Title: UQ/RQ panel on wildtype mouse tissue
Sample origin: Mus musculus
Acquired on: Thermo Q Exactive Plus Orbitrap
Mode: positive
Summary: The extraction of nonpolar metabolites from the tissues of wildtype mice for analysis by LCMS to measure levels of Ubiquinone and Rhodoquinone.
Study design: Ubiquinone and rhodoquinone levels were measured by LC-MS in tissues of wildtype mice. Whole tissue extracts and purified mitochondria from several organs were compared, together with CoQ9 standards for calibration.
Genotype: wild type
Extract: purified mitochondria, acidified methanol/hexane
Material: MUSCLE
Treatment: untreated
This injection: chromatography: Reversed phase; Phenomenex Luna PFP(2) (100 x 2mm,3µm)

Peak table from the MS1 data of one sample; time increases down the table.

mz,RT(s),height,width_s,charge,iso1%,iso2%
891.811,343,3.6e4,7,-,-,-
918.841,343,3.4e4,14,-,-,-
846.745,343,2.7e4,6,-,-,-
812.653,343,1.2e4,4,-,-,-
640.585,343,1.2e4,23,-,-,-
666.644,343,1.2e4,3,-,-,-
874.671,343,2.1e4,4,-,-,-
623.387,344,4.4e4,5,1,38,-
885.689,344,2.9e4,6,-,-,-
673.647,344,2.0e4,20,1,49,-
824.747,344,1.3e4,7,-,-,-
741.686,344,1.3e4,8,-,-,-
994.763,344,1.2e4,3,-,-,-
790.578,344,1.2e4,10,-,-,-
675.667,345,3.8e4,7,1,58,-
695.442,345,2.6e4,6,1,47,-
980.734,345,2.5e4,6,1,77,-
985.681,345,2.0e4,4,-,-,-
713.633,345,1.4e4,10,-,-,-
797.720,345,1.3e4,7,-,-,-
839.751,345,1.3e4,5,-,-,-
724.511,345,1.2e4,15,-,-,-
720.729,346,3.8e4,10,1,42,-
865.794,346,3.0e4,11,-,-,-
887.711,346,2.3e4,5,-,-,-
825.752,346,1.6e4,9,-,-,-
778.749,346,1.4e4,5,-,-,-
850.788,346,1.4e4,6,-,-,-
834.775,346,1.3e4,10,-,-,-
775.585,346,1.3e4,6,-,-,-
700.548,346,2.7e4,8,-,-,-
747.715,346,1.4e4,16,-,-,-
804.741,346,1.3e4,14,-,-,-
728.586,346,1.3e4,6,-,-,-
699.551,347,2.5e4,4,-,-,-
882.774,347,2.4e4,4,-,-,-
887.703,347,2.3e4,6,-,-,-
933.679,347,1.8e4,15,-,-,-
841.673,347,1.7e4,9,-,-,-
781.708,347,1.4e4,22,-,-,-
769.702,347,1.4e4,9,-,-,-
705.512,347,1.4e4,19,-,-,-
876.804,347,1.3e4,7,-,-,-
904.822,347,1.2e4,9,-,-,-
762.727,348,2.2e4,9,1,51,-
820.793,348,1.8e4,6,-,-,-
806.760,348,1.6e4,33,-,-,-
728.578,348,1.5e4,5,-,-,-
776.572,348,1.3e4,5,-,-,-
639.656,348,1.3e4,29,-,-,-
693.458,348,1.2e4,6,-,-,-
792.598,348,4.1e4,31,-,-,-
856.744,348,3.6e4,10,1,71,-
917.691,348,2.7e4,3,-,-,-
976.816,348,2.1e4,7,-,-,-
938.737,348,1.8e4,25,-,-,-
924.286,348,1.5e4,6,-,-,-
957.679,348,1.3e4,7,-,-,-
877.678,348,1.2e4,4,-,-,-
790.589,348,1.2e4,6,-,-,-
973.795,349,1.8e4,11,-,-,-
830.736,349,1.5e4,4,-,-,-
923.290,350,1.5e4,4,-,-,-
922.288,350,1.5e4,5,-,-,-
649.441,350,1.4e4,4,-,-,-
972.774,350,2.8e4,6,-,-,-
985.692,350,1.9e4,5,-,-,-
643.614,350,1.6e4,14,-,-,-
764.559,350,1.5e4,18,-,-,-
621.630,351,3.2e4,11,1,50,-
975.793,351,2.5e4,8,-,-,-
760.583,351,2.2e4,20,-,-,-
753.514,351,2.0e4,38,-,-,-
838.765,351,1.9e4,7,-,-,-
642.510,351,3.1e4,58,-,-,-
983.669,351,2.7e4,7,1,77,-
974.812,351,2.4e4,9,-,-,-
704.519,351,2.0e4,87,-,-,-
767.532,351,1.8e4,72,-,-,-
601.477,351,1.8e4,4,-,-,-
636.669,351,1.7e4,3,1,36,-
944.685,352,4.1e4,8,-,-,-
889.662,352,3.5e4,3,-,-,-
885.701,352,3.4e4,20,-,-,-
867.691,352,2.8e4,4,-,-,-
912.727,352,2.7e4,20,-,-,-
937.717,352,2.4e4,4,-,-,-
661.501,352,2.0e4,12,-,-,-
656.529,352,1.8e4,27,-,-,-
665.583,352,1.6e4,10,-,-,-
794.612,352,1.4e4,4,-,-,-
837.586,352,1.3e4,23,-,-,-
906.816,353,1.3e4,15,-,-,-
959.689,353,1.2e4,7,-,-,-
954.741,353,3.3e4,11,-,-,-
880.775,353,1.9e4,12,-,-,-
908.817,353,1.7e4,6,-,-,-
882.766,353,1.3e4,4,-,-,-
822.757,353,1.2e4,5,-,-,-
889.650,354,2.3e4,3,-,-,-
861.681,354,1.6e4,14,-,-,-
763.552,354,1.5e4,24,-,-,-
717.557,354,1.5e4,12,-,-,-
879.610,354,1.3e4,17,-,-,-
748.552,354,2.0e4,14,-,-,-
914.757,354,1.7e4,7,-,-,-
707.704,354,1.3e4,8,-,-,-
640.589,354,1.3e4,9,-,-,-
766.524,355,3.6e4,9,-,-,-
913.729,355,2.7e4,6,-,-,-
939.748,355,2.3e4,11,-,-,-
605.412,355,2.0e4,21,-,-,-
834.786,355,1.2e4,7,-,-,-
911.706,356,4.4e4,28,-,-,-
688.524,356,3.4e4,258,-,-,-
841.662,356,2.6e4,8,-,-,-
883.673,356,2.4e4,27,-,-,-
835.575,356,1.5e4,12,-,-,-
687.547,356,1.3e4,46,-,-,-
907.649,356,4.2e4,12,-,-,-
669.422,356,3.4e4,54,-,-,-
874.787,356,2.9e4,10,-,-,-
934.655,356,2.7e4,3,-,-,-
936.681,356,1.5e4,3,-,-,-
633.458,356,1.4e4,10,-,-,-
622.434,356,1.3e4,56,-,-,-
848.783,357,2.2e4,8,-,-,-
840.661,358,4.2e4,6,-,-,-
766.530,358,3.8e4,42,-,-,-
796.525,358,2.3e4,22,-,-,-
909.656,358,2.2e4,6,-,-,-
879.764,358,2.1e4,10,-,-,-
904.713,358,2.0e4,4,-,-,-
940.786,358,1.5e4,7,-,-,-
887.725,358,1.4e4,5,-,-,-
867.673,358,4.6e4,11,-,-,-
792.725,358,3.8e4,7,1,64,-
616.466,358,3.7e4,299,-,-,-
909.671,358,3.0e4,14,-,-,-
937.708,358,2.9e4,11,-,-,-
793.588,358,2.3e4,4,-,-,-
649.426,358,1.9e4,7,-,-,-
689.525,358,1.8e4,42,-,-,-
612.506,358,1.6e4,57,-,-,-
787.609,358,1.6e4,8,-,-,-
835.580,358,1.5e4,6,-,-,-
660.665,358,1.3e4,9,-,-,-
854.587,358,1.3e4,17,-,-,-
933.668,359,4.3e4,12,1,75,85
959.681,359,4.0e4,9,1,70,61
797.663,359,3.5e4,8,1,70,-
926.820,359,3.1e4,4,-,-,-
814.636,359,2.8e4,11,-,-,-
813.622,359,2.5e4,8,-,-,-
736.707,359,1.5e4,8,-,-,-
733.554,359,1.5e4,3,-,-,-
878.737,359,1.4e4,3,-,-,-
962.698,359,1.3e4,14,-,-,-
900.801,359,3.6e4,11,-,-,-
853.749,359,2.1e4,36,-,-,-
908.663,359,1.6e4,6,-,-,-
721.499,359,1.5e4,14,-,-,-
685.202,359,1.4e4,5,-,-,-
882.653,359,1.4e4,6,-,-,-
703.532,359,1.2e4,38,-,-,-
661.496,360,1.8e4,4,-,-,-
721.507,360,1.5e4,8,-,-,-
821.745,360,1.3e4,6,-,-,-
952.818,360,1.3e4,9,-,-,-
832.792,360,1.2e4,9,-,-,-
792.581,361,3.2e4,6,-,-,-
787.623,361,2.1e4,8,-,-,-
939.739,361,1.9e4,10,-,-,-
884.677,361,1.8e4,6,-,-,-
914.759,361,1.7e4,6,-,-,-
741.678,361,1.6e4,5,-,-,-
764.556,361,1.5e4,37,-,-,-
707.480,361,1.4e4,23,-,-,-
633.452,361,1.3e4,13,-,-,-
955.776,361,1.3e4,4,-,-,-
648.463,361,1.2e4,13,-,-,-
625.398,361,3.8e4,91,-,-,-
716.551,361,3.0e4,60,-,-,-
793.594,361,2.6e4,5,-,-,-
751.522,361,2.2e4,27,-,-,-
629.501,361,2.0e4,47,-,-,-
677.475,361,1.8e4,30,-,-,-
693.468,361,1.7e4,15,-,-,-
605.420,361,1.6e4,6,-,-,-
766.695,361,1.6e4,6,-,-,-
633.636,361,1.4e4,55,-,-,-
776.572,361,1.4e4,14,-,-,-
832.631,361,1.4e4,22,-,-,-
804.605,361,1.3e4,17,-,-,-
838.760,361,1.3e4,9,-,-,-
795.726,361,1.2e4,8,-,-,-
894.689,362,4.1e4,4,-,-,-
788.611,362,2.9e4,47,-,-,-
913.716,362,2.9e4,14,-,-,-
611.618,362,2.5e4,26,-,-,-
673.526,362,1.9e4,34,-,-,-
858.660,362,1.6e4,12,-,-,-
851.722,362,1.5e4,3,-,-,-
705.510,362,1.5e4,9,-,-,-
749.538,362,1.4e4,43,-,-,-
961.698,362,1.3e4,7,-,-,-
976.781,362,1.2e4,3,-,-,-
658.510,362,3.0e4,271,-,-,-
937.721,362,1.8e4,12,1,69,-
619.433,362,1.2e4,6,-,-,-
760.456,363,2.9e4,5,1,48,-
723.507,363,2.9e4,44,1,35,-
882.763,363,2.0e4,5,-,-,-
711.414,363,1.9e4,5,1,39,-
743.438,363,1.6e4,17,1,65,-
699.405,363,1.5e4,12,-,-,-
842.676,363,1.2e4,8,-,-,-
908.798,364,2.2e4,6,-,-,-
638.649,364,2.2e4,25,-,-,-
918.851,364,1.4e4,4,-,-,-
920.854,364,1.4e4,7,-,-,-
914.740,364,1.4e4,4,-,-,-
976.828,364,1.3e4,5,-,-,-
953.753,365,4.0e4,10,-,-,-
985.696,365,2.1e4,10,1,66,-
811.714,365,1.6e4,10,-,-,-
972.741,365,1.3e4,12,-,-,-
894.715,366,2.0e4,8,-,-,-
796.543,366,1.6e4,5,-,-,-
915.705,366,1.2e4,11,-,-,-
869.707,367,3.6e4,12,-,-,-
866.671,367,1.5e4,7,-,-,-
926.794,367,1.6e4,4,-,-,-
721.499,367,1.5e4,12,-,-,-
974.813,367,1.3e4,6,-,-,-
920.716,368,1.9e4,9,-,-,-
790.759,368,1.2e4,17,-,-,-
982.275,369,2.1e4,16,-,-,-
645.499,369,1.9e4,14,-,-,-
725.687,369,1.9e4,9,-,-,-
794.615,369,1.7e4,12,-,-,-
733.547,369,1.2e4,9,-,-,-
720.728,369,2.0e4,15,1,74,-
876.682,369,1.8e4,4,-,-,-
714.585,370,2.4e4,11,1,55,-
952.833,370,1.7e4,6,-,-,-
868.700,370,1.3e4,7,-,-,-
888.534,370,1.3e4,8,-,-,-
959.706,370,1.2e4,7,-,-,-
858.767,370,4.7e4,6,1,63,-
832.753,370,2.9e4,7,1,57,-
889.716,370,2.2e4,9,-,-,-
885.768,370,2.0e4,7,-,-,-
845.756,370,1.6e4,3,-,-,-
975.790,370,1.4e4,9,-,-,-
724.513,370,1.2e4,7,-,-,-
806.738,371,1.9e4,10,-,-,-
837.711,371,1.4e4,6,1,76,-
946.716,372,3.4e4,6,1,58,-
865.669,372,3.2e4,6,-,-,-
905.698,372,3.0e4,7,-,-,-
907.668,372,2.8e4,9,-,-,-
797.727,372,1.6e4,9,-,-,-
853.684,372,1.3e4,4,-,-,-
936.734,372,1.2e4,4,-,-,-
863.704,372,4.3e4,6,-,-,-
714.592,372,2.2e4,7,1,60,-
601.473,372,1.7e4,11,-,-,-
607.389,372,1.5e4,27,-,-,-
731.491,374,2.4e4,26,-,-,-
732.720,374,1.3e4,11,1,64,-
715.579,374,1.2e4,4,-,-,-
867.672,374,2.4e4,6,-,-,-
807.736,374,1.4e4,10,-,-,-
727.581,375,2.1e4,5,1,70,-
762.555,375,2.0e4,8,-,-,-
978.845,375,1.7e4,9,-,-,-
811.701,375,1.7e4,9,-,-,-
848.790,375,1.5e4,4,-,-,-
855.777,375,1.4e4,6,-,-,-
792.756,375,1.3e4,9,-,-,-
743.617,375,1.2e4,7,-,-,-
723.516,375,2.5e4,2,-,-,-
667.611,375,2.3e4,14,-,-,-
762.562,375,2.1e4,55,-,-,-
939.742,375,1.7e4,6,1,58,-
608.568,375,1.5e4,9,-,-,-
721.493,375,1.4e4,4,-,-,-
648.468,375,1.3e4,4,-,-,-
976.821,376,1.9e4,6,-,-,-
742.615,376,1.4e4,4,-,-,-
677.481,376,1.4e4,4,-,-,-
946.708,377,3.5e4,11,1,59,-
985.687,377,2.0e4,6,1,87,77
931.735,377,1.7e4,16,-,-,-
742.623,377,1.6e4,11,-,-,-
645.503,377,1.6e4,4,-,-,-
692.617,377,1.6e4,18,1,54,-
977.844,377,1.4e4,7,-,-,-
775.571,377,1.4e4,7,-,-,-
755.677,377,1.2e4,5,-,-,-
826.682,377,1.5e4,6,-,-,-
936.711,377,1.5e4,3,-,-,-
761.582,377,1.5e4,9,-,-,-
659.511,377,1.4e4,6,-,-,-
988.717,377,1.2e4,28,-,-,-
627.578,377,1.2e4,16,-,-,-
655.606,378,2.1e4,7,-,-,-
665.595,378,1.6e4,7,-,-,-
890.840,378,1.2e4,6,-,-,-
980.858,379,1.5e4,12,-,-,-
763.550,379,1.2e4,28,-,-,-
723.509,380,3.1e4,116,-,-,-
716.553,380,2.8e4,191,-,-,-
624.604,380,2.6e4,5,-,-,-
913.713,380,2.5e4,22,-,-,-
892.841,380,2.4e4,3,-,-,-
642.609,380,2.2e4,13,-,-,-
885.702,380,1.9e4,7,-,-,-
619.427,380,1.8e4,38,-,-,-
685.202,380,1.3e4,79,-,-,-
733.543,380,1.3e4,6,-,-,-
719.543,380,1.3e4,29,-,-,-
818.792,380,1.3e4,28,-,-,-
989.720,380,1.2e4,4,-,-,-
890.829,380,1.2e4,11,-,-,-
930.750,380,4.6e4,26,-,-,-
669.430,380,3.1e4,21,-,-,-
626.579,380,2.9e4,23,-,-,-
735.533,380,1.4e4,20,-,-,-
819.593,380,1.2e4,9,-,-,-
645.511,381,1.8e4,4,-,-,-
738.545,381,1.7e4,33,-,-,-
707.477,381,1.7e4,9,-,-,-
863.616,381,1.6e4,7,-,-,-
832.629,381,1.4e4,12,-,-,-
914.752,381,1.4e4,7,-,-,-
915.717,381,1.4e4,4,-,-,-
835.582,381,1.3e4,19,-,-,-
834.800,381,1.3e4,20,-,-,-
684.563,381,1.3e4,7,-,-,-
866.781,381,1.2e4,9,-,-,-
719.546,382,1.5e4,14,-,-,-
717.557,382,1.4e4,9,-,-,-
704.526,382,1.9e4,5,-,-,-
862.820,382,1.2e4,6,-,-,-
961.694,383,4.7e4,11,1,84,65
642.496,383,2.5e4,16,-,-,-
881.782,383,2.2e4,12,-,-,-
762.770,383,2.0e4,17,1,59,-
645.497,383,1.7e4,7,-,-,-
602.521,383,1.5e4,7,-,-,-
771.625,383,1.5e4,12,-,-,-
703.532,383,1.3e4,13,-,-,-
792.776,383,1.2e4,7,-,-,-
880.759,383,3.5e4,4,-,-,-
739.705,383,2.4e4,7,-,-,-
884.682,383,1.8e4,6,-,-,-
643.515,383,1.7e4,83,-,-,-
609.597,383,1.7e4,18,-,-,-
650.438,383,1.5e4,10,-,-,-
717.711,384,2.1e4,9,1,58,-
928.846,384,1.8e4,7,-,-,-
676.452,384,1.3e4,3,-,-,-
740.695,385,1.3e4,15,-,-,-
790.584,385,1.2e4,8,-,-,-
938.706,385,2.4e4,11,-,-,-
876.814,385,2.4e4,17,-,-,-
693.470,385,2.0e4,13,-,-,-
804.779,385,1.9e4,12,1,59,-
647.456,385,1.3e4,17,-,-,-
911.689,386,3.1e4,21,1,87,-
660.493,386,3.0e4,197,-,-,-
642.504,386,2.9e4,4,-,-,-
855.756,386,2.8e4,11,1,47,-
732.555,386,2.6e4,14,-,-,-
792.588,386,2.5e4,8,-,-,-
744.582,386,1.8e4,54,-,-,-
699.407,386,1.7e4,23,-,-,-
687.411,386,1.7e4,20,-,-,-
823.577,386,1.3e4,5,-,-,-
766.528,386,4.6e4,202,1,42,-
871.717,386,3.4e4,6,-,-,-
817.453,386,3.3e4,77,-,-,-
796.527,386,2.7e4,92,-,-,-
713.441,386,2.7e4,46,-,-,-
885.682,386,2.4e4,11,-,-,-
835.572,386,2.3e4,4,-,-,-
608.605,386,2.3e4,21,-,-,-
649.431,386,2.2e4,18,-,-,-
618.631,386,2.1e4,46,-,-,-
751.525,386,2.0e4,8,-,-,-
700.557,386,1.8e4,61,-,-,-
774.584,386,1.7e4,34,-,-,-
858.668,386,1.7e4,7,-,-,-
886.702,386,1.6e4,5,-,-,-
607.393,386,1.3e4,35,1,53,-
659.506,386,1.3e4,9,-,-,-
775.571,386,1.3e4,17,-,-,-
936.685,387,4.4e4,12,-,-,-
